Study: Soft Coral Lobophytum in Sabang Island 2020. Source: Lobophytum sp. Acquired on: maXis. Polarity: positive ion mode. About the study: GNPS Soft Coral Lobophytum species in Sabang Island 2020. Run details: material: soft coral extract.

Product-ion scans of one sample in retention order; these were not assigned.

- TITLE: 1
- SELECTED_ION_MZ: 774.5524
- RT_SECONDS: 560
Mass | abundance
:--- | :---
184.0521 | 0.232
185.0560 | 0.014
346.2610 | 0.018
612.4996 | 0.018
613.5059 | 0.005
771.5070 | 0.011
772.5161 | 0.006
772.6240 | 0.019
774.5522 | 1.000

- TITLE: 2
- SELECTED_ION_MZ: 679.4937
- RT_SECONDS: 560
Mass | abundance
:--- | :---
84.9953 | 0.016
137.0336 | 0.019
297.1723 | 0.010
329.2009 | 0.007
369.1968 | 0.010
373.2278 | 0.053
374.2312 | 0.008
375.2403 | 0.009
419.2360 | 0.011
420.2401 | 0.014
449.2614 | 0.019
451.2766 | 0.241
452.2819 | 0.081
453.2882 | 0.015
543.4351 | 0.010
676.4857 | 0.051
677.4764 | 0.142
679.4916 | 1.000

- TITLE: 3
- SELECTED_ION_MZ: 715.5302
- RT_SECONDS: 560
Mass | abundance
:--- | :---
109.0706 | 0.060
135.0907 | 0.079
137.0334 | 0.389
147.0905 | 0.061
175.0532 | 0.092
175.1247 | 0.060
177.0690 | 0.129
184.0522 | 1.000
185.0554 | 0.059
189.0709 | 0.146
203.0894 | 0.069
325.2645 | 0.121
411.2828 | 0.250
712.4926 | 0.124
712.5237 | 0.115
713.4937 | 0.071
713.5330 | 0.083
715.5219 | 0.098

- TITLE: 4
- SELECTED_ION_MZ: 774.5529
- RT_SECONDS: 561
Mass | abundance
:--- | :---
124.9722 | 0.006
184.0523 | 0.244
185.0550 | 0.019
346.2636 | 0.017
494.3064 | 0.005
612.4991 | 0.018
613.5032 | 0.006
771.5152 | 0.008
772.5111 | 0.009
772.5638 | 0.006
772.6273 | 0.022
774.5526 | 1.000

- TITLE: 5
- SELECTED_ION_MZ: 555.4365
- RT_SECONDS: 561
Mass | abundance
:--- | :---
143.0586 | 0.018
145.0770 | 0.017
159.0957 | 0.018
171.0951 | 0.017
173.1122 | 0.031
175.1270 | 0.054
223.1305 | 0.017
285.2045 | 0.017
296.3169 | 0.040
303.2172 | 0.165
552.4115 | 0.025
552.6131 | 0.038
552.6369 | 0.042
553.2854 | 0.015
553.3784 | 0.034
553.4183 | 0.049
553.6152 | 0.029
555.4357 | 1.000

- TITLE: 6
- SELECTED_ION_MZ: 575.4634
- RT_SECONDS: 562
Mass | abundance
:--- | :---
95.0532 | 0.006
119.0575 | 0.005
121.0725 | 0.007
147.0922 | 0.007
173.1093 | 0.007
175.1272 | 0.006
293.1932 | 0.010
317.1602 | 0.009
317.1971 | 0.016
319.2137 | 0.227
320.2166 | 0.044
321.2226 | 0.008
325.2032 | 0.005
572.4363 | 0.006
573.4470 | 0.067
575.4636 | 1.000

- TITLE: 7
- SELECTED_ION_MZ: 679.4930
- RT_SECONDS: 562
Mass | abundance
:--- | :---
137.0350 | 0.024
157.0806 | 0.023
162.0052 | 0.030
173.1129 | 0.027
347.2158 | 0.025
369.1956 | 0.028
373.2256 | 0.065
377.2009 | 0.034
419.2384 | 0.024
449.2624 | 0.175
450.2587 | 0.059
451.2763 | 0.074
554.4918 | 0.025
577.4174 | 0.026
605.4179 | 0.088
676.4820 | 0.107
677.4783 | 1.000
679.4900 | 0.376

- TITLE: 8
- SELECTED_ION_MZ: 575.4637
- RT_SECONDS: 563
Mass | abundance
:--- | :---
105.0386 | 0.007
123.0898 | 0.009
131.0591 | 0.007
133.0749 | 0.009
135.0909 | 0.007
145.0763 | 0.007
147.0912 | 0.006
161.1074 | 0.009
175.1261 | 0.008
293.1944 | 0.013
317.1962 | 0.015
319.2134 | 0.243
320.2172 | 0.043
321.2222 | 0.011
323.1885 | 0.015
572.4357 | 0.016
573.4457 | 0.070
575.4634 | 1.000

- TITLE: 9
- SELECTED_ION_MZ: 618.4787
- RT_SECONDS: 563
Mass | abundance
:--- | :---
301.2021 | 0.085
359.2105 | 0.033
361.2264 | 0.245
362.2305 | 0.046
393.9634 | 0.030
413.9677 | 0.025
455.9836 | 0.038
475.9904 | 0.041
477.9845 | 0.068
540.0039 | 0.191
557.4520 | 0.376
558.0147 | 0.070
558.4567 | 0.134
559.4558 | 0.026
615.4591 | 0.108
615.5264 | 0.024
616.4626 | 0.058
618.4785 | 1.000

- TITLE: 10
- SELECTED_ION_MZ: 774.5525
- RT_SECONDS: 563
Mass | abundance
:--- | :---
175.0551 | 0.020
184.0524 | 1.000
185.0558 | 0.054
431.2506 | 0.073
432.2570 | 0.021
705.5087 | 0.023
717.4883 | 0.077
718.4883 | 0.027
771.5592 | 0.022
772.5621 | 0.020
772.6279 | 0.079
774.5519 | 0.310

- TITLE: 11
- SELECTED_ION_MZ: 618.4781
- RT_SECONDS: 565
Mass | abundance
:--- | :---
299.1852 | 0.120
301.2013 | 0.141
359.2105 | 0.499
360.2147 | 0.157
361.2255 | 0.410
362.2284 | 0.124
393.9637 | 0.158
413.9716 | 0.102
455.9819 | 0.161
475.9889 | 0.187
477.9850 | 0.288
540.0049 | 0.716
557.4529 | 0.370
558.0157 | 0.239
558.4556 | 0.131
615.4584 | 0.585
616.4609 | 0.326
618.4782 | 1.000

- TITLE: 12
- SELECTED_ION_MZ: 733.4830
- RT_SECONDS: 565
Mass | abundance
:--- | :---
184.0511 | 0.048
295.1924 | 0.020
321.3042 | 0.020
339.1838 | 0.864
340.1872 | 0.207
341.1896 | 0.028
417.2699 | 0.068
418.2737 | 0.025
467.2723 | 0.022
733.4824 | 1.000
